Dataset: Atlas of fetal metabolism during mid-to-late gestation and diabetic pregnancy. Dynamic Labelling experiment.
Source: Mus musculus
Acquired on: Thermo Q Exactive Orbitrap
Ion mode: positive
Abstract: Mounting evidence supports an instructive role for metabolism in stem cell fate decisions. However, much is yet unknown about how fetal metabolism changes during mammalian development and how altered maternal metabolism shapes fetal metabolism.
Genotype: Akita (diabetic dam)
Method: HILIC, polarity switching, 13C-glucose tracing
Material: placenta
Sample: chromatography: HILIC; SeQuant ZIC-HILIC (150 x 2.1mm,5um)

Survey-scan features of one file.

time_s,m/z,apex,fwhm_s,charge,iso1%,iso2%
1143,658.7855,2.8e3,26,-,-,-
1143,113.0960,2.7e3,46,-,-,-
1143,151.0498,2.6e3,43,-,-,-
1143,224.1268,2.5e3,23,-,-,-
1146,275.9425,7.4e3,378,-,-,-
1146,394.8885,4.8e3,272,-,-,-
1146,258.9659,3.5e3,211,-,-,-
1146,168.1013,3.0e3,16,-,-,-
1146,99.0806,2.5e3,46,-,-,-
1146,213.1086,2.3e3,59,-,-,-
1153,353.9196,6.7e3,382,-,-,-
1156,102.0131,7.6e4,52,-,-,-
1156,400.8814,9.4e3,502,-,-,-
1156,112.0757,7.2e3,79,-,-,-
1156,238.1789,3.2e3,85,-,-,-
1159,148.0600,4.2e3,267,-,-,-
1159,388.2522,2.8e3,46,-,-,-
1159,199.0957,2.8e3,62,-,-,-
1162,375.9357,1.7e4,469,-,-,-
1162,198.9998,5.0e3,385,-,-,-
1162,278.9402,4.8e3,339,-,-,-
1162,218.9357,3.0e3,26,-,-,-
1162,332.1839,2.9e3,20,-,-,-
1162,555.8130,2.6e3,20,-,-,-
1166,261.1199,3.0e4,359,-,-,-
1166,223.9794,5.6e3,352,-,-,-
1166,438.8822,5.4e3,398,-,-,-
1166,161.0496,4.6e3,418,-,-,-
1166,177.1270,3.6e3,259,-,-,-
1166,344.2263,3.2e3,135,-,-,-
1166,317.9412,3.0e3,46,-,-,-
1166,159.0759,2.9e3,59,-,-,-
1166,110.1045,2.8e3,62,-,-,-
1166,152.0701,2.7e3,139,-,-,-
1169,347.9646,3.5e3,92,-,-,-
1169,73.0652,3.3e3,370,-,-,-
1169,194.1364,3.2e3,39,-,-,-
1169,195.1376,3.0e3,62,-,-,-
1169,674.7585,2.9e3,23,-,-,-
1172,256.9826,1.9e4,359,-,-,-
